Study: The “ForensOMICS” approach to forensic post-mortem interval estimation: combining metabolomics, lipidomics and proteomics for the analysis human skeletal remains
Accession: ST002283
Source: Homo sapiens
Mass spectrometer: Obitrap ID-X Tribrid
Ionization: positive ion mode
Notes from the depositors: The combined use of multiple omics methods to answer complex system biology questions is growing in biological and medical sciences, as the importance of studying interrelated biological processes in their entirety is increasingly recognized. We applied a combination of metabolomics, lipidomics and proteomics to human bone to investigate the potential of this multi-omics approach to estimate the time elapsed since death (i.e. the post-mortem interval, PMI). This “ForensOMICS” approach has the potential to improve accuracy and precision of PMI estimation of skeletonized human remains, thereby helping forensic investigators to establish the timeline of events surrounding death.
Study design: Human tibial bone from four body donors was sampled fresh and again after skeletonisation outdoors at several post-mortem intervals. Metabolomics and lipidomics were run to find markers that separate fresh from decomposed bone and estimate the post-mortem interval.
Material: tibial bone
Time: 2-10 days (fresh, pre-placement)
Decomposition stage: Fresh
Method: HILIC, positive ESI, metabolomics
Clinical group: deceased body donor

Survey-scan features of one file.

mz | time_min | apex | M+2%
911.6273 | 2.34 | 7.3e4 | -
553.0522 | 2.34 | 7.1e4 | -
552.6849 | 2.34 | 6.9e4 | -
797.9973 | 2.34 | 4.9e4 | -
729.5897 | 2.34 | 4.4e4 | -
464.6328 | 2.34 | 4.3e4 | -
290.2470 | 2.35 | 2.2e5 | -
687.4304 | 2.35 | 1.1e5 | -
762.5197 | 2.35 | 9.0e4 | -
603.0815 | 2.35 | 7.0e4 | -
571.3548 | 2.35 | 6.1e4 | -
773.6159 | 2.35 | 5.7e4 | -
468.3886 | 2.35 | 5.1e4 | -
572.9321 | 2.35 | 5.0e4 | -
735.0207 | 2.35 | 4.6e4 | -
524.4508 | 2.35 | 4.6e4 | -
708.5096 | 2.35 | 4.1e4 | -
505.8901 | 2.36 | 2.3e5 | -
344.2273 | 2.36 | 2.3e5 | -
660.9842 | 2.36 | 1.7e5 | -
252.1586 | 2.36 | 1.7e5 | -
550.4178 | 2.36 | 1.7e5 | -
672.4637 | 2.36 | 1.6e5 | -
508.6592 | 2.36 | 1.6e5 | -
194.1169 | 2.36 | 1.5e5 | -
341.1566 | 2.36 | 1.4e5 | -
727.0236 | 2.36 | 1.3e5 | -
646.4674 | 2.36 | 1.3e5 | -
652.4096 | 2.36 | 1.3e5 | -
327.2005 | 2.36 | 1.2e5 | -
632.7663 | 2.36 | 1.2e5 | -
482.4042 | 2.36 | 1.1e5 | -
519.0417 | 2.36 | 1.1e5 | -
199.1071 | 2.36 | 1.1e5 | -
489.3134 | 2.36 | 1.1e5 | -
621.8932 | 2.36 | 1.0e5 | -
744.5817 | 2.36 | 8.9e4 | -
538.0094 | 2.36 | 8.9e4 | -
514.3889 | 2.36 | 8.7e4 | -
788.6071 | 2.36 | 8.5e4 | -
820.5602 | 2.36 | 8.2e4 | -
467.3000 | 2.36 | 8.0e4 | -
757.0343 | 2.36 | 7.8e4 | -
490.3211 | 2.36 | 7.7e4 | -
533.8405 | 2.36 | 7.5e4 | -
187.1257 | 2.36 | 7.0e4 | -
594.9455 | 2.36 | 6.9e4 | -
636.1032 | 2.36 | 6.8e4 | -
229.1904 | 2.36 | 6.6e4 | -
219.1738 | 2.36 | 6.6e4 | -
192.1376 | 2.36 | 6.6e4 | -
508.4559 | 2.36 | 6.6e4 | -
582.0354 | 2.36 | 6.5e4 | -
665.4604 | 2.36 | 6.1e4 | -
612.5027 | 2.36 | 6.1e4 | -
424.3629 | 2.36 | 6.0e4 | -
540.4447 | 2.36 | 5.6e4 | -
719.4969 | 2.36 | 5.5e4 | -
327.3804 | 2.36 | 5.4e4 | -
102.1273 | 2.36 | 4.2e4 | -
213.1227 | 2.37 | 8.0e4 | -
567.7273 | 2.37 | 7.9e4 | -
618.0913 | 2.37 | 4.5e4 | -
785.5377 | 2.37 | 4.4e4 | -
227.1384 | 2.38 | 1.6e5 | -
567.0257 | 2.38 | 8.2e4 | -
696.8170 | 2.38 | 6.6e4 | -
445.2875 | 2.38 | 4.3e4 | -
295.1257 | 2.39 | 1.1e5 | -
793.0624 | 2.39 | 8.3e4 | -
600.4819 | 2.39 | 8.3e4 | -
582.4023 | 2.39 | 7.7e4 | -
255.1332 | 2.39 | 7.0e4 | -
295.1626 | 2.39 | 5.2e4 | -
514.0089 | 2.39 | 5.2e4 | -
842.5731 | 2.39 | 5.0e4 | -
632.4321 | 2.39 | 5.0e4 | -
186.1119 | 2.39 | 4.5e4 | -
214.2523 | 2.40 | 2.1e5 | -
273.1438 | 2.40 | 1.7e5 | -
354.2163 | 2.40 | 5.5e4 | -
597.0780 | 2.40 | 4.6e4 | -
372.3470 | 2.41 | 2.2e5 | -
593.3680 | 2.41 | 4.7e4 | -
508.9932 | 2.41 | 4.2e4 | -
282.0738 | 2.42 | 1.0e5 | -
596.7108 | 2.42 | 4.5e4 | -
725.8336 | 2.43 | 6.1e4 | -
570.1444 | 2.44 | 2.1e5 | -
569.8935 | 2.44 | 1.4e5 | -
558.8869 | 2.44 | 1.1e5 | -
250.1430 | 2.44 | 1.1e5 | -
559.1379 | 2.44 | 9.0e4 | -
229.1539 | 2.44 | 8.9e4 | -
493.9837 | 2.44 | 8.3e4 | -
225.1227 | 2.44 | 7.4e4 | -
552.1305 | 2.44 | 5.1e4 | -
226.1431 | 2.44 | 5.1e4 | -
211.1434 | 2.44 | 4.8e4 | -
171.1122 | 2.44 | 4.6e4 | -
274.2732 | 2.44 | 4.3e4 | -
127.0497 | 2.44 | 4.2e4 | -
290.0437 | 2.44 | 4.0e4 | -
753.8468 | 2.45 | 2.5e5 | -
753.9717 | 2.45 | 5.8e4 | -
570.6458 | 2.45 | 5.1e4 | -
173.4612 | 2.46 | 1.3e5 | -
768.5228 | 2.46 | 1.3e5 | -
563.1364 | 2.46 | 8.9e4 | -
251.1358 | 2.46 | 5.8e4 | -
820.0105 | 2.46 | 5.7e4 | -
305.1561 | 2.46 | 5.7e4 | -
553.0188 | 2.46 | 5.1e4 | -
573.8927 | 2.46 | 4.8e4 | -
921.6888 | 2.46 | 4.4e4 | -
740.4625 | 2.46 | 4.0e4 | -
729.8282 | 2.47 | 2.3e5 | -
308.2210 | 2.47 | 1.4e5 | -
349.1826 | 2.47 | 6.0e4 | -
170.1169 | 2.48 | 1.6e5 | -
744.5037 | 2.48 | 1.4e5 | -
340.1959 | 2.48 | 1.3e5 | -
581.1507 | 2.48 | 1.2e5 | -
783.1979 | 2.48 | 1.1e5 | -
210.1094 | 2.48 | 1.0e5 | -
592.1576 | 2.48 | 1.0e5 | -
603.1640 | 2.48 | 9.2e4 | -
580.9000 | 2.48 | 8.9e4 | -
721.5051 | 2.48 | 8.7e4 | -
817.6418 | 2.48 | 6.1e4 | -
688.4327 | 2.48 | 4.7e4 | -
562.8862 | 2.48 | 4.7e4 | -
591.9064 | 2.49 | 9.4e4 | -
570.3952 | 2.49 | 9.2e4 | -
797.8731 | 2.49 | 7.5e4 | -
759.1783 | 2.49 | 7.4e4 | -
371.2273 | 2.49 | 5.2e4 | -
581.7012 | 2.49 | 4.9e4 | -
602.9130 | 2.49 | 4.8e4 | -
614.4822 | 2.49 | 4.7e4 | -
812.5501 | 2.49 | 4.5e4 | -
760.4606 | 2.49 | 4.4e4 | -
443.2318 | 2.49 | 4.1e4 | -
841.5215 | 2.49 | 4.0e4 | -
574.1434 | 2.50 | 6.2e4 | -
233.0753 | 2.50 | 4.1e4 | -
585.1494 | 2.51 | 5.5e4 | -
773.8537 | 2.51 | 5.4e4 | -
584.8989 | 2.51 | 5.3e4 | -
877.6624 | 2.51 | 5.0e4 | -
666.4208 | 2.51 | 4.1e4 | -
108.0551 | 2.52 | 5.6e4 | -
613.9197 | 2.52 | 4.2e4 | -
735.0209 | 2.52 | 3.9e4 | -
328.1954 | 2.53 | 7.9e4 | -
372.2223 | 2.54 | 1.4e5 | -
209.1376 | 2.54 | 1.2e5 | -
570.4560 | 2.54 | 6.7e4 | -
503.3108 | 2.54 | 4.3e4 | -
513.3857 | 2.55 | 2.5e5 | -
326.3771 | 2.55 | 1.8e5 | -
904.6905 | 2.55 | 1.5e5 | -
416.2482 | 2.55 | 1.4e5 | -
483.3755 | 2.55 | 1.2e5 | -
876.6591 | 2.55 | 1.1e5 | -
832.6333 | 2.55 | 8.6e4 | -
504.3002 | 2.55 | 8.3e4 | -
616.9581 | 2.55 | 7.4e4 | -
949.7204 | 2.55 | 7.3e4 | -
394.3518 | 2.55 | 7.2e4 | -
281.1466 | 2.55 | 6.9e4 | -
596.3762 | 2.55 | 6.9e4 | -
182.0917 | 2.55 | 6.3e4 | -
525.3234 | 2.55 | 5.4e4 | -
512.4143 | 2.55 | 5.2e4 | -
965.7148 | 2.55 | 5.0e4 | -
496.4197 | 2.55 | 4.9e4 | -
333.2988 | 2.55 | 4.7e4 | -
556.4403 | 2.55 | 4.5e4 | -
608.0958 | 2.55 | 4.5e4 | -
537.5341 | 2.55 | 4.4e4 | -
420.4040 | 2.55 | 4.3e4 | -
757.0342 | 2.55 | 4.2e4 | -
892.5388 | 2.55 | 4.2e4 | -
624.9554 | 2.55 | 4.2e4 | -
238.1640 | 2.56 | 8.6e4 | -
460.2743 | 2.56 | 7.9e4 | -
319.2258 | 2.56 | 6.7e4 | -
452.3938 | 2.56 | 4.7e4 | -
646.9684 | 2.56 | 4.2e4 | -
861.6679 | 2.57 | 8.2e4 | -
668.9818 | 2.57 | 7.8e4 | -
506.3913 | 2.57 | 7.3e4 | -
301.2150 | 2.57 | 6.2e4 | -
547.3369 | 2.57 | 6.1e4 | -
250.9993 | 2.57 | 5.7e4 | -
378.1638 | 2.57 | 5.5e4 | -
578.7454 | 2.57 | 4.9e4 | -
414.3206 | 2.57 | 4.2e4 | -
227.1271 | 2.57 | 4.1e4 | -
356.1810 | 2.58 | 1.3e5 | -
241.9883 | 2.58 | 1.1e5 | -
253.1637 | 2.58 | 7.5e4 | -
634.0865 | 2.59 | 2.3e5 | -
226.1431 | 2.59 | 4.6e4 | -
293.1468 | 2.60 | 8.8e4 | -
279.1311 | 2.60 | 7.9e4 | -
298.2003 | 2.60 | 6.9e4 | -
438.2973 | 2.60 | 6.4e4 | -
293.2103 | 2.61 | 2.9e5 | -
371.1598 | 2.61 | 2.7e5 | -
330.2014 | 2.61 | 2.6e5 | -
257.1488 | 2.61 | 2.6e5 | -
333.2051 | 2.61 | 2.5e5 | -
335.2207 | 2.61 | 2.3e5 | -
231.0969 | 2.61 | 2.2e5 | -
311.2208 | 2.61 | 2.2e5 | -
269.1488 | 2.61 | 2.1e5 | -
317.2102 | 2.61 | 2.1e5 | -
128.0702 | 2.61 | 2.0e5 | -
239.1379 | 2.61 | 2.0e5 | -
256.1649 | 2.61 | 2.0e5 | -
232.0267 | 2.61 | 2.0e5 | -
197.0914 | 2.61 | 2.0e5 | -
219.1737 | 2.61 | 1.9e5 | -
356.2174 | 2.61 | 1.9e5 | -
366.1633 | 2.61 | 1.8e5 | -
245.1489 | 2.61 | 1.8e5 | -
429.2699 | 2.61 | 1.8e5 | -
367.2095 | 2.61 | 1.8e5 | 44
211.1071 | 2.61 | 1.7e5 | -
275.1997 | 2.61 | 1.7e5 | -
293.1600 | 2.61 | 1.6e5 | -
268.1283 | 2.61 | 1.6e5 | -
385.2076 | 2.61 | 1.6e5 | -
291.1946 | 2.61 | 1.6e5 | -
309.2051 | 2.61 | 1.6e5 | -
116.0702 | 2.61 | 1.5e5 | -
267.0944 | 2.61 | 1.5e5 | -
516.0067 | 2.61 | 1.5e5 | -
312.1544 | 2.61 | 1.4e5 | -
282.1439 | 2.61 | 1.4e5 | -
393.2250 | 2.61 | 1.4e5 | -
404.2637 | 2.61 | 1.4e5 | -
214.1431 | 2.61 | 1.4e5 | -
172.0963 | 2.61 | 1.4e5 | -
500.3068 | 2.61 | 1.4e5 | -
326.2311 | 2.61 | 1.3e5 | -
182.0806 | 2.61 | 1.3e5 | -
342.1653 | 2.61 | 1.3e5 | -
402.2332 | 2.61 | 1.3e5 | -
354.2018 | 2.61 | 1.3e5 | -
355.1970 | 2.61 | 1.3e5 | -
267.1310 | 2.61 | 1.3e5 | -
271.1280 | 2.61 | 1.2e5 | -
300.1546 | 2.61 | 1.2e5 | -
352.1847 | 2.61 | 1.1e5 | -
362.2531 | 2.61 | 1.0e5 | -
256.1284 | 2.61 | 9.6e4 | -
142.0858 | 2.61 | 9.4e4 | -
474.2901 | 2.61 | 9.4e4 | -
364.2688 | 2.61 | 9.4e4 | -
156.1015 | 2.61 | 9.3e4 | -
342.2016 | 2.61 | 9.2e4 | -
173.0915 | 2.61 | 8.9e4 | -
358.2069 | 2.61 | 8.9e4 | -
230.1380 | 2.61 | 8.8e4 | -
154.0858 | 2.61 | 8.7e4 | -
441.2698 | 2.61 | 8.6e4 | -
137.0704 | 2.61 | 8.5e4 | -
235.1170 | 2.61 | 8.3e4 | -
353.2316 | 2.61 | 8.3e4 | -
229.1540 | 2.61 | 8.1e4 | -
443.2493 | 2.61 | 8.1e4 | -
189.1227 | 2.61 | 8.1e4 | -
244.1649 | 2.61 | 7.9e4 | -
349.2001 | 2.61 | 7.7e4 | -
367.1971 | 2.61 | 7.7e4 | -
383.2284 | 2.61 | 7.7e4 | -
212.1274 | 2.61 | 7.4e4 | -
185.1278 | 2.61 | 7.4e4 | -
223.1070 | 2.61 | 7.3e4 | -
449.2379 | 2.61 | 7.3e4 | -
328.2219 | 2.61 | 7.2e4 | -
387.2375 | 2.61 | 7.2e4 | -
397.2075 | 2.61 | 7.2e4 | -
474.2332 | 2.61 | 7.1e4 | -
407.2042 | 2.61 | 7.0e4 | -
168.1014 | 2.61 | 6.9e4 | -
390.2846 | 2.61 | 6.9e4 | -
383.2053 | 2.61 | 6.8e4 | -
332.3301 | 2.61 | 6.7e4 | -
167.1174 | 2.61 | 6.7e4 | -
377.2307 | 2.61 | 6.2e4 | -
328.1856 | 2.61 | 6.2e4 | -
562.3417 | 2.61 | 6.1e4 | -
297.1538 | 2.61 | 6.0e4 | -
441.2338 | 2.61 | 5.8e4 | -
365.1809 | 2.61 | 5.6e4 | -
191.0908 | 2.61 | 5.1e4 | -
310.1750 | 2.61 | 4.5e4 | -
146.9799 | 2.62 | 2.7e5 | -
227.1383 | 2.62 | 2.5e5 | -
369.2259 | 2.62 | 2.1e5 | -
227.1019 | 2.62 | 2.1e5 | -
211.1435 | 2.62 | 2.1e5 | -
123.0436 | 2.62 | 2.0e5 | -
335.1704 | 2.62 | 1.9e5 | -
312.1909 | 2.62 | 1.8e5 | -
244.1285 | 2.62 | 1.4e5 | -
452.2498 | 2.62 | 1.4e5 | -
232.1537 | 2.62 | 1.2e5 | -
450.3205 | 2.62 | 1.2e5 | -
241.1175 | 2.62 | 1.1e5 | -
364.1851 | 2.62 | 1.0e5 | -
328.1169 | 2.62 | 1.0e5 | -
244.1536 | 2.62 | 9.6e4 | -
229.1176 | 2.62 | 9.3e4 | -
121.9658 | 2.62 | 8.6e4 | -
125.0705 | 2.62 | 8.5e4 | -
399.2231 | 2.62 | 7.8e4 | -
253.1539 | 2.62 | 7.6e4 | -
167.0810 | 2.62 | 7.2e4 | -
215.1383 | 2.62 | 7.1e4 | -
184.0962 | 2.62 | 6.8e4 | -
254.1127 | 2.62 | 6.7e4 | -
114.0546 | 2.62 | 6.7e4 | -
169.0967 | 2.62 | 6.1e4 | -
103.9552 | 2.62 | 5.9e4 | -
379.1973 | 2.62 | 5.7e4 | -
255.1331 | 2.62 | 5.5e4 | -
209.1278 | 2.62 | 5.2e4 | -
100.0753 | 2.62 | 5.0e4 | -
200.1274 | 2.62 | 4.9e4 | -
130.0858 | 2.62 | 4.2e4 | -
199.1071 | 2.63 | 1.9e5 | -
152.0701 | 2.63 | 1.4e5 | -
266.1105 | 2.63 | 1.0e5 | -
278.1469 | 2.63 | 9.3e4 | -
149.0228 | 2.63 | 7.3e4 | -
363.1634 | 2.63 | 6.6e4 | -
112.0753 | 2.63 | 6.3e4 | -
350.1695 | 2.63 | 4.9e4 | -
297.2415 | 2.63 | 4.3e4 | -
280.0958 | 2.63 | 4.3e4 | -
235.1684 | 2.63 | 4.1e4 | -
243.1332 | 2.64 | 2.3e5 | -
256.1747 | 2.64 | 2.2e5 | -
409.2193 | 2.64 | 1.6e5 | -
306.2418 | 2.64 | 1.3e5 | -
308.1209 | 2.64 | 1.2e5 | -
141.0654 | 2.64 | 1.2e5 | -
111.0549 | 2.64 | 1.1e5 | -
177.1017 | 2.64 | 9.9e4 | -
266.1471 | 2.64 | 7.7e4 | -
139.0861 | 2.64 | 7.5e4 | -
459.2793 | 2.64 | 7.3e4 | -
171.1122 | 2.64 | 6.3e4 | -
155.0809 | 2.64 | 5.8e4 | -
149.0704 | 2.64 | 5.7e4 | -
330.3356 | 2.64 | 5.6e4 | -
240.1336 | 2.64 | 5.3e4 | -
173.4597 | 2.65 | 2.8e5 | -
437.2351 | 2.65 | 2.5e5 | -
272.2576 | 2.65 | 2.0e5 | -
481.2610 | 2.65 | 1.7e5 | -
341.1812 | 2.65 | 1.3e5 | -
284.2058 | 2.65 | 1.3e5 | -
129.1018 | 2.65 | 1.3e5 | -
318.2993 | 2.65 | 1.2e5 | -
298.1752 | 2.65 | 1.2e5 | -
108.0552 | 2.65 | 1.1e5 | -
494.1115 | 2.65 | 9.3e4 | -
525.2869 | 2.65 | 9.0e4 | -
401.2387 | 2.65 | 8.7e4 | -
258.2785 | 2.65 | 7.5e4 | -
107.0699 | 2.65 | 5.9e4 | -
173.1279 | 2.65 | 5.0e4 | -
408.1681 | 2.65 | 2.8e5 | -
308.2210 | 2.65 | 2.4e5 | -
157.1694 | 2.65 | 2.2e5 | -
294.1051 | 2.65 | 2.1e5 | -
581.1485 | 2.65 | 1.9e5 | -
410.1661 | 2.65 | 1.7e5 | -
583.1462 | 2.65 | 1.0e5 | -
328.2322 | 2.65 | 7.3e4 | -
146.0595 | 2.66 | 1.7e5 | -
296.1029 | 2.66 | 1.3e5 | -
166.0857 | 2.66 | 1.3e5 | -
299.3047 | 2.66 | 1.1e5 | -
115.0862 | 2.66 | 6.2e4 | -
370.7352 | 2.67 | 2.1e5 | -
668.4795 | 2.67 | 2.0e5 | -
392.7481 | 2.67 | 1.9e5 | -
173.4618 | 2.67 | 1.7e5 | -
316.1857 | 2.67 | 1.7e5 | -
186.0754 | 2.67 | 1.6e5 | -
252.1312 | 2.67 | 1.4e5 | -
132.1014 | 2.67 | 1.4e5 | -
621.7681 | 2.67 | 1.2e5 | -
